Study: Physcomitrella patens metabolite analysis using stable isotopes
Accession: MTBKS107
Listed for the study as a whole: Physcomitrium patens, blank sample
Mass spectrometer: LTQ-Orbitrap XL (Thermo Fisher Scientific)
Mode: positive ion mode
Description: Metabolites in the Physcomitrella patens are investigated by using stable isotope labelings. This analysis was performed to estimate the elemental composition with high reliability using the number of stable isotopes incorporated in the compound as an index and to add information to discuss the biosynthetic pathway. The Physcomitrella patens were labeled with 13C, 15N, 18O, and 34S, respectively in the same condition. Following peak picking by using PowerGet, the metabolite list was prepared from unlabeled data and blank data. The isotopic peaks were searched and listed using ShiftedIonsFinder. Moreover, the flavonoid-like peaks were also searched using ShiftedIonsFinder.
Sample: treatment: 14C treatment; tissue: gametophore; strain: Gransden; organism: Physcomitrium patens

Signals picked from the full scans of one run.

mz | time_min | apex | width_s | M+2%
110.009 | 4.67 | 6.0e6 | 6 | -
152.036 | 4.67 | 1.6e6 | 6 | -
151.035 | 4.75 | 1.7e7 | 12 | 14
110.009 | 4.75 | 7.5e6 | 6 | 14
265.016 | 4.77 | 3.2e6 | 17 | 29
156.014 | 4.77 | 2.7e6 | 20 | 15
223.989 | 4.77 | 2.6e6 | 17 | 29
128.019 | 4.77 | 2.5e6 | 12 | 15
152.036 | 4.77 | 2.1e6 | 19 | 7
263.933 | 4.77 | 1.6e6 | 21 | 68
242.000 | 4.77 | 1.5e6 | 19 | 26
190.979 | 4.77 | 1.4e6 | 17 | -
149.953 | 4.77 | 1.4e6 | 12 | -
128.019 | 4.82 | 2.1e6 | 6 | 19
151.035 | 4.85 | 1.7e7 | 13 | -
110.009 | 4.85 | 7.5e6 | 11 | 11
110.009 | 4.90 | 5.7e6 | 7 | -
153.033 | 4.90 | 1.6e6 | 8 | -
151.035 | 4.96 | 9.3e6 | 9 | -
110.009 | 4.96 | 4.3e6 | 10 | -
149.953 | 4.99 | 1.9e6 | 12 | 58
190.979 | 4.99 | 1.8e6 | 12 | 58
149.953 | 5.07 | 1.5e6 | 9 | -
147.113 | 5.17 | 1.5e6 | 10 | -
212.842 | 5.31 | 4.1e6 | 8 | -
296.804 | 5.31 | 1.9e6 | 9 | -
174.886 | 5.31 | 1.1e6 | 8 | -
122.924 | 5.34 | 4.0e6 | 5 | -
380.765 | 5.34 | 1.2e6 | 9 | -
206.886 | 5.36 | 3.9e6 | 7 | -
290.847 | 5.45 | 9.1e6 | 10 | 29
206.886 | 5.45 | 7.2e6 | 9 | 22
542.732 | 5.45 | 3.4e6 | 9 | 51
458.770 | 5.45 | 2.9e6 | 9 | -
374.809 | 5.45 | 2.4e6 | 9 | 38
626.693 | 5.45 | 1.7e6 | 9 | 50
710.654 | 5.45 | 1.4e6 | 9 | 65
460.768 | 5.45 | 1.2e6 | 9 | 17
794.616 | 5.45 | 1.1e6 | 9 | 77
122.924 | 5.48 | 1.1e7 | 26 | 16
464.736 | 5.51 | 1.5e6 | 8 | -
548.697 | 5.51 | 1.1e6 | 8 | -
380.775 | 5.54 | 2.4e6 | 10 | -
212.852 | 5.56 | 6.0e6 | 10 | -
296.813 | 5.56 | 3.5e6 | 10 | -
348.784 | 5.56 | 3.2e6 | 7 | -
310.829 | 5.56 | 3.1e6 | 7 | -
432.746 | 5.56 | 2.5e6 | 8 | -
484.717 | 5.56 | 1.7e6 | 7 | -
568.679 | 5.56 | 1.5e6 | 7 | -
446.762 | 5.56 | 1.5e6 | 7 | -
516.707 | 5.56 | 1.4e6 | 8 | -
214.850 | 5.56 | 1.2e6 | 10 | -
112.896 | 5.65 | 5.0e6 | 7 | -
280.818 | 5.65 | 3.8e6 | 7 | -
270.790 | 5.65 | 2.3e6 | 7 | -
282.816 | 5.65 | 2.2e6 | 7 | -
272.787 | 5.65 | 2.0e6 | 5 | -
196.857 | 5.65 | 1.9e6 | 7 | -
114.893 | 5.65 | 1.7e6 | 9 | -
189.160 | 5.65 | 1.1e6 | 7 | -
186.828 | 5.68 | 1.2e6 | 7 | -
198.124 | 5.71 | 2.1e6 | 7 | -
175.119 | 5.71 | 1.8e6 | 7 | -
171.017 | 5.74 | 4.5e6 | 7 | -
208.973 | 5.74 | 2.3e6 | 7 | -
147.076 | 5.76 | 1.7e6 | 5 | -
134.064 | 5.76 | 1.5e6 | 6 | -
134.045 | 5.79 | 4.6e6 | 9 | -
130.050 | 5.79 | 1.2e6 | 6 | -
185.032 | 5.82 | 3.3e6 | 8 | -
133.060 | 5.82 | 3.0e6 | 9 | -
186.036 | 5.82 | 1.5e6 | 6 | -
135.048 | 5.82 | 1.5e6 | 9 | -
147.076 | 5.84 | 2.1e7 | 8 | 11
148.080 | 5.84 | 9.6e6 | 8 | -
134.045 | 5.84 | 4.1e6 | 11 | -
130.050 | 5.84 | 2.8e6 | 6 | -
131.053 | 5.84 | 1.1e6 | 8 | -
258.110 | 5.89 | 3.2e6 | 11 | -
122.071 | 5.89 | 2.6e6 | 6 | -
259.114 | 5.89 | 1.7e6 | 9 | 9
133.060 | 5.92 | 2.7e7 | 6 | -
296.066 | 5.92 | 1.2e6 | 8 | -
265.112 | 5.94 | 1.4e8 | 12 | 4
122.071 | 5.94 | 3.2e6 | 11 | -
104.107 | 5.94 | 2.6e6 | 11 | -
266.110 | 5.94 | 1.7e6 | 12 | 39
133.060 | 5.97 | 3.7e7 | 6 | -
235.101 | 5.97 | 1.1e7 | 8 | -
120.066 | 5.97 | 6.4e6 | 9 | -
133.561 | 5.97 | 4.8e6 | 8 | -
144.048 | 5.97 | 2.1e6 | 9 | -
121.069 | 5.97 | 2.1e6 | 9 | -
134.057 | 5.97 | 1.6e6 | 9 | -
265.120 | 5.97 | 1.2e6 | 15 | 84
148.060 | 5.99 | 8.3e6 | 5 | -
149.064 | 5.99 | 3.9e6 | 5 | 5
148.060 | 6.04 | 1.6e7 | 9 | -
149.064 | 6.04 | 7.1e6 | 9 | -
150.067 | 6.04 | 1.9e6 | 9 | 2
300.059 | 6.07 | 1.5e6 | 11 | -
301.063 | 6.07 | 1.2e6 | 11 | -
262.103 | 6.10 | 9.2e6 | 12 | -
263.107 | 6.10 | 7.2e6 | 12 | -
264.110 | 6.10 | 3.2e6 | 12 | -
177.061 | 6.10 | 1.1e6 | 8 | -
104.071 | 6.15 | 1.7e6 | 7 | -
177.062 | 6.20 | 3.5e7 | 10 | -
235.092 | 6.20 | 1.4e6 | 19 | 10
134.056 | 6.23 | 4.1e6 | 11 | -
177.062 | 6.26 | 3.5e7 | 12 | -
178.065 | 6.26 | 1.2e7 | 12 | 5
353.116 | 6.26 | 1.0e7 | 11 | -
354.120 | 6.26 | 7.2e6 | 11 | 11
530.175 | 6.26 | 1.2e6 | 11 | 23
135.059 | 6.26 | 1.1e6 | 9 | -
529.171 | 6.26 | 1.1e6 | 9 | -
215.018 | 6.32 | 4.1e6 | 19 | -
216.021 | 6.32 | 1.4e6 | 19 | -
192.106 | 6.38 | 4.0e6 | 7 | -
193.109 | 6.38 | 1.3e6 | 7 | -
428.099 | 6.38 | 1.1e6 | 8 | -
683.238 | 6.43 | 1.2e6 | 6 | 38
682.235 | 6.43 | 1.2e6 | 6 | -
160.055 | 6.46 | 1.3e6 | 5 | -
520.182 | 6.46 | 1.2e6 | 8 | -
159.051 | 6.49 | 5.4e6 | 6 | -
276.119 | 6.51 | 9.1e6 | 8 | -
277.122 | 6.51 | 8.2e6 | 8 | -
278.126 | 6.51 | 4.3e6 | 8 | -
279.129 | 6.51 | 1.9e6 | 8 | 9
161.092 | 6.51 | 1.4e6 | 5 | -
286.092 | 6.54 | 5.3e6 | 8 | -
287.095 | 6.54 | 3.5e6 | 8 | -
288.099 | 6.54 | 1.5e6 | 8 | -
381.079 | 6.54 | 1.3e6 | 11 | -
382.083 | 6.54 | 1.3e6 | 11 | -
354.108 | 6.56 | 2.2e6 | 14 | -
326.116 | 6.56 | 1.9e6 | 24 | -
256.096 | 6.59 | 4.2e6 | 8 | 4
325.113 | 6.59 | 1.9e6 | 24 | -
196.064 | 6.62 | 3.2e7 | 12 | 4
234.020 | 6.62 | 1.5e6 | 14 | -
391.120 | 6.65 | 6.0e7 | 7 | 8
586.177 | 6.65 | 7.5e6 | 7 | 14
241.122 | 6.65 | 2.7e6 | 12 | 5
429.076 | 6.65 | 1.7e6 | 7 | 8
624.133 | 6.65 | 1.2e6 | 7 | -
213.090 | 6.68 | 1.2e6 | 9 | 4
205.118 | 6.71 | 1.5e6 | 9 | -
204.087 | 6.71 | 1.4e6 | 5 | -
399.143 | 6.74 | 1.1e6 | 9 | -
269.153 | 6.76 | 1.4e6 | 8 | -
362.157 | 6.80 | 1.3e6 | 13 | 13
360.150 | 6.83 | 2.8e6 | 13 | -
361.153 | 6.83 | 2.8e6 | 11 | -
198.089 | 6.87 | 2.5e6 | 5 | -
296.134 | 6.87 | 1.8e6 | 7 | -
231.099 | 6.87 | 1.8e6 | 7 | 4
425.152 | 6.87 | 1.1e6 | 7 | -
256.082 | 6.89 | 2.9e7 | 7 | -
257.085 | 6.89 | 1.9e7 | 7 | -
258.088 | 6.89 | 8.1e6 | 7 | -
101.060 | 6.89 | 5.6e6 | 5 | -
230.096 | 6.89 | 4.5e6 | 7 | 12
206.102 | 6.89 | 3.2e6 | 7 | -
259.092 | 6.89 | 3.1e6 | 7 | -
124.039 | 6.89 | 3.0e6 | 7 | -
277.103 | 6.89 | 2.7e6 | 8 | -
278.106 | 6.89 | 2.3e6 | 8 | -
102.063 | 6.89 | 2.1e6 | 11 | -
207.106 | 6.89 | 2.1e6 | 7 | -
138.084 | 6.89 | 1.5e6 | 11 | 104
260.095 | 6.89 | 1.3e6 | 7 | -
279.110 | 6.89 | 1.2e6 | 6 | -
224.014 | 6.89 | 1.2e6 | 5 | -
118.086 | 6.92 | 2.0e7 | 9 | -
137.081 | 6.92 | 3.3e6 | 11 | -
457.175 | 6.92 | 2.4e6 | 8 | -
177.039 | 6.92 | 2.3e6 | 12 | -
458.178 | 6.92 | 2.1e6 | 8 | -
178.043 | 6.92 | 1.4e6 | 12 | -
456.171 | 6.92 | 1.4e6 | 6 | -
459.181 | 6.92 | 1.3e6 | 6 | 27
118.086 | 6.94 | 1.5e7 | 6 | -
461.206 | 6.94 | 1.9e6 | 9 | -
313.143 | 6.94 | 1.4e6 | 8 | -
460.203 | 6.94 | 1.4e6 | 9 | -
462.209 | 6.94 | 1.3e6 | 9 | -
187.135 | 7.05 | 2.3e6 | 19 | -
187.637 | 7.05 | 1.8e6 | 19 | -
188.139 | 7.05 | 1.2e6 | 17 | -
238.074 | 7.28 | 5.4e6 | 14 | 5
256.081 | 10.20 | 2.1e6 | 11 | -
257.085 | 10.20 | 1.5e6 | 11 | -
238.074 | 10.30 | 6.3e6 | 6 | 6
177.039 | 10.30 | 2.2e6 | 6 | -
357.122 | 10.30 | 1.4e6 | 8 | -
577.163 | 10.30 | 1.3e6 | 6 | -
224.014 | 10.30 | 1.3e6 | 8 | -
356.119 | 10.30 | 1.2e6 | 8 | -
578.166 | 10.30 | 1.1e6 | 6 | -
210.061 | 10.47 | 1.2e6 | 11 | -
182.081 | 11.06 | 1.5e6 | 23 | -
132.102 | 11.50 | 1.9e6 | 8 | -
132.102 | 11.63 | 1.8e6 | 9 | -
132.102 | 11.68 | 2.1e6 | 21 | -
307.585 | 11.77 | 1.3e6 | 22 | -
308.086 | 11.77 | 1.1e6 | 22 | -
221.092 | 12.41 | 4.6e6 | 11 | -
356.137 | 12.41 | 2.2e6 | 7 | -
222.095 | 12.41 | 1.6e6 | 9 | -
357.141 | 12.41 | 1.2e6 | 7 | -
284.134 | 12.47 | 2.2e6 | 7 | -
285.137 | 12.47 | 1.9e6 | 7 | -
534.211 | 12.47 | 1.3e6 | 7 | -
535.214 | 12.47 | 1.3e6 | 7 | -
132.102 | 12.51 | 4.5e6 | 6 | -
132.102 | 12.59 | 1.6e7 | 10 | 16
133.105 | 12.59 | 7.4e6 | 11 | 10
184.088 | 12.70 | 1.7e6 | 6 | -
383.145 | 12.70 | 1.5e6 | 18 | -
384.148 | 12.70 | 1.3e6 | 18 | -
274.176 | 12.70 | 1.1e6 | 8 | -
182.081 | 12.72 | 7.3e6 | 8 | -
183.085 | 12.72 | 3.9e6 | 8 | -
132.102 | 13.01 | 1.3e7 | 6 | 19
133.105 | 13.01 | 6.5e6 | 6 | 11
132.102 | 13.06 | 1.3e7 | 6 | 19
133.105 | 13.06 | 6.7e6 | 6 | 10
288.192 | 13.06 | 1.7e6 | 17 | -
138.091 | 13.06 | 1.4e6 | 6 | -
289.195 | 13.06 | 1.2e6 | 17 | -
132.102 | 13.14 | 2.7e6 | 9 | -
187.135 | 13.19 | 3.1e6 | 9 | -
187.637 | 13.19 | 2.3e6 | 6 | -
188.139 | 13.19 | 1.6e6 | 8 | -
367.117 | 13.22 | 1.2e6 | 8 | -
383.145 | 13.24 | 4.3e6 | 8 | -
384.148 | 13.24 | 4.0e6 | 8 | -
385.151 | 13.24 | 2.2e6 | 8 | -
386.155 | 13.24 | 1.1e6 | 8 | 19
189.145 | 13.40 | 2.8e6 | 8 | -
189.646 | 13.42 | 1.7e6 | 6 | -
190.148 | 13.47 | 1.1e6 | 7 | -
188.141 | 13.49 | 8.9e6 | 19 | -
189.145 | 13.49 | 3.4e6 | 11 | -
302.069 | 13.49 | 2.8e6 | 18 | -
189.646 | 13.49 | 2.0e6 | 11 | 7
375.275 | 13.49 | 1.6e6 | 17 | -
303.073 | 13.49 | 1.1e6 | 18 | 9
188.643 | 13.52 | 5.7e6 | 13 | 10
172.157 | 13.57 | 1.6e6 | 4 | -
172.157 | 13.61 | 3.4e6 | 4 | 24
173.160 | 13.61 | 2.4e6 | 6 | -
173.662 | 13.61 | 1.6e6 | 6 | -
306.101 | 13.61 | 1.3e6 | 7 | -
221.092 | 13.64 | 5.3e6 | 9 | -
288.192 | 13.64 | 3.3e6 | 7 | -
289.195 | 13.64 | 2.1e6 | 7 | -
222.095 | 13.64 | 1.9e6 | 9 | -
290.199 | 13.64 | 1.2e6 | 7 | -
203.082 | 13.64 | 1.1e6 | 9 | -
302.069 | 13.88 | 3.3e6 | 8 | -
303.073 | 13.88 | 1.4e6 | 8 | 9
163.653 | 13.91 | 1.1e6 | 5 | -
179.666 | 13.93 | 5.9e6 | 7 | -
179.165 | 13.95 | 6.7e6 | 9 | -
180.168 | 13.95 | 4.3e6 | 10 | -
180.670 | 13.95 | 2.9e6 | 9 | -
181.172 | 13.95 | 1.5e6 | 15 | 4
164.657 | 13.98 | 4.6e6 | 4 | -
163.152 | 14.03 | 3.0e7 | 14 | -
163.653 | 14.05 | 2.0e7 | 14 | 10
164.155 | 14.05 | 1.4e7 | 10 | 5
325.296 | 14.05 | 1.3e7 | 12 | -
326.299 | 14.05 | 8.8e6 | 12 | -
164.657 | 14.05 | 8.5e6 | 14 | -
327.303 | 14.05 | 6.0e6 | 12 | -
179.165 | 14.05 | 5.5e6 | 7 | -
165.158 | 14.05 | 4.3e6 | 15 | 2
328.306 | 14.05 | 3.7e6 | 14 | -
180.670 | 14.05 | 2.3e6 | 8 | -
329.310 | 14.05 | 1.9e6 | 12 | -
163.152 | 14.08 | 2.7e7 | 6 | -
163.653 | 14.08 | 1.8e7 | 6 | 11
164.155 | 14.13 | 9.9e6 | 8 | -
494.198 | 14.13 | 1.3e6 | 8 | -
188.141 | 14.15 | 1.8e7 | 8 | -
188.643 | 14.15 | 1.2e7 | 8 | 10
189.145 | 14.15 | 7.1e6 | 8 | 8
189.646 | 14.15 | 4.3e6 | 5 | -
375.276 | 14.15 | 3.5e6 | 8 | -
190.148 | 14.15 | 2.1e6 | 6 | -
376.279 | 14.15 | 2.1e6 | 8 | -
377.282 | 14.15 | 1.2e6 | 8 | -
328.701 | 14.18 | 2.0e6 | 6 | -
328.199 | 14.18 | 1.7e6 | 6 | -
329.203 | 14.18 | 1.6e6 | 6 | -
329.704 | 14.18 | 1.1e6 | 6 | -
562.243 | 14.20 | 1.2e6 | 8 | -
298.150 | 14.23 | 4.2e6 | 10 | -
299.153 | 14.23 | 2.2e6 | 10 | -
281.123 | 14.23 | 1.2e6 | 10 | -
263.096 | 14.39 | 1.4e6 | 7 | 4
100.112 | 14.39 | 1.2e6 | 6 | -
179.165 | 14.42 | 1.3e7 | 7 | 21
179.667 | 14.42 | 1.2e7 | 7 | -
180.168 | 14.42 | 8.7e6 | 7 | -
180.670 | 14.44 | 5.5e6 | 9 | 4
247.129 | 14.44 | 3.3e6 | 9 | -
248.133 | 14.44 | 2.7e6 | 9 | -
357.323 | 14.44 | 1.7e6 | 9 | -
249.136 | 14.44 | 1.5e6 | 9 | -
358.326 | 14.44 | 1.5e6 | 9 | -
181.673 | 14.44 | 1.3e6 | 9 | -
359.330 | 14.44 | 1.1e6 | 9 | -
100.112 | 14.49 | 1.4e6 | 6 | -
119.070 | 14.54 | 1.3e6 | 9 | -
163.152 | 14.57 | 5.3e7 | 8 | 14
163.653 | 14.57 | 3.6e7 | 8 | 9
164.155 | 14.57 | 2.6e7 | 8 | 4
325.296 | 14.57 | 2.4e7 | 8 | -
326.300 | 14.57 | 1.6e7 | 8 | -
164.657 | 14.57 | 1.5e7 | 8 | 3
327.303 | 14.57 | 1.1e7 | 8 | -
328.306 | 14.57 | 6.7e6 | 8 | -
329.310 | 14.57 | 3.5e6 | 8 | -
144.048 | 14.57 | 2.0e6 | 4 | 8
303.711 | 14.57 | 1.9e6 | 6 | -
304.213 | 14.57 | 1.7e6 | 6 | -
330.313 | 14.57 | 1.5e6 | 8 | -
303.210 | 14.57 | 1.2e6 | 8 | -
562.243 | 14.57 | 1.2e6 | 9 | 24
163.653 | 14.67 | 7.8e6 | 5 | -
442.138 | 14.67 | 1.9e6 | 8 | -
443.141 | 14.67 | 1.9e6 | 8 | -
195.149 | 14.83 | 2.0e7 | 11 | -
195.651 | 14.83 | 1.3e7 | 11 | -
196.152 | 14.83 | 8.1e6 | 9 | -
196.654 | 14.83 | 5.0e6 | 8 | -
389.291 | 14.83 | 4.1e6 | 11 | -
197.156 | 14.83 | 2.9e6 | 11 | 5
390.294 | 14.83 | 2.6e6 | 11 | -
391.298 | 14.83 | 1.6e6 | 11 | -
197.658 | 14.83 | 1.4e6 | 9 | 8
204.127 | 14.83 | 1.3e6 | 6 | -
392.301 | 14.83 | 1.1e6 | 11 | -
179.639 | 14.88 | 2.2e6 | 8 | -
180.141 | 14.88 | 1.8e6 | 8 | -
180.643 | 14.88 | 1.1e6 | 8 | -
204.629 | 14.91 | 1.3e6 | 13 | -
170.661 | 14.99 | 2.3e6 | 7 | -
276.108 | 14.99 | 1.6e6 | 20 | -
166.086 | 15.02 | 5.2e6 | 6 | -
170.159 | 15.04 | 2.6e7 | 6 | -
383.174 | 15.09 | 3.7e6 | 17 | -
168.093 | 15.09 | 2.3e6 | 8 | -
382.171 | 15.12 | 5.5e6 | 17 | -
384.178 | 15.12 | 2.0e6 | 17 | -
345.332 | 15.12 | 1.5e6 | 15 | -
220.118 | 15.12 | 1.1e6 | 17 | -
170.160 | 15.14 | 9.2e7 | 16 | 15
170.661 | 15.14 | 6.2e7 | 13 | 11
171.163 | 15.14 | 4.1e7 | 4 | 7
171.664 | 15.14 | 2.6e7 | 10 | 4
548.253 | 15.14 | 4.5e6 | 7 | -
547.250 | 15.14 | 4.1e6 | 7 | -
549.257 | 15.14 | 3.4e6 | 7 | -
550.260 | 15.14 | 2.2e6 | 7 | -
551.263 | 15.14 | 1.3e6 | 7 | -
252.207 | 15.14 | 1.1e6 | 15 | -
339.312 | 15.17 | 5.7e7 | 15 | -
171.163 | 15.17 | 4.0e7 | 7 | 7
166.086 | 15.17 | 3.7e7 | 9 | 18
340.315 | 15.17 | 3.7e7 | 15 | -
341.318 | 15.17 | 2.6e7 | 15 | -
167.090 | 15.17 | 1.6e7 | 9 | -
342.322 | 15.17 | 1.5e7 | 15 | -
343.325 | 15.17 | 8.1e6 | 15 | -
344.329 | 15.17 | 3.6e6 | 15 | -
169.096 | 15.17 | 3.0e6 | 9 | -
120.081 | 15.17 | 2.7e6 | 9 | -
441.187 | 15.17 | 1.8e6 | 9 | -
442.190 | 15.17 | 1.8e6 | 7 | -
195.149 | 15.19 | 2.1e7 | 17 | 12
195.651 | 15.19 | 1.4e7 | 17 | -
196.153 | 15.19 | 8.8e6 | 6 | -
389.291 | 15.19 | 6.1e6 | 9 | -
196.654 | 15.19 | 5.5e6 | 17 | 7
390.295 | 15.19 | 3.6e6 | 7 | -
391.298 | 15.19 | 2.3e6 | 7 | -
392.301 | 15.19 | 1.5e6 | 7 | -
204.127 | 15.24 | 2.3e6 | 10 | -
204.629 | 15.24 | 1.8e6 | 10 | -
461.185 | 15.24 | 1.2e6 | 16 | -
311.124 | 15.29 | 3.4e6 | 9 | -
312.127 | 15.29 | 2.6e6 | 9 | -
313.130 | 15.29 | 1.4e6 | 9 | -
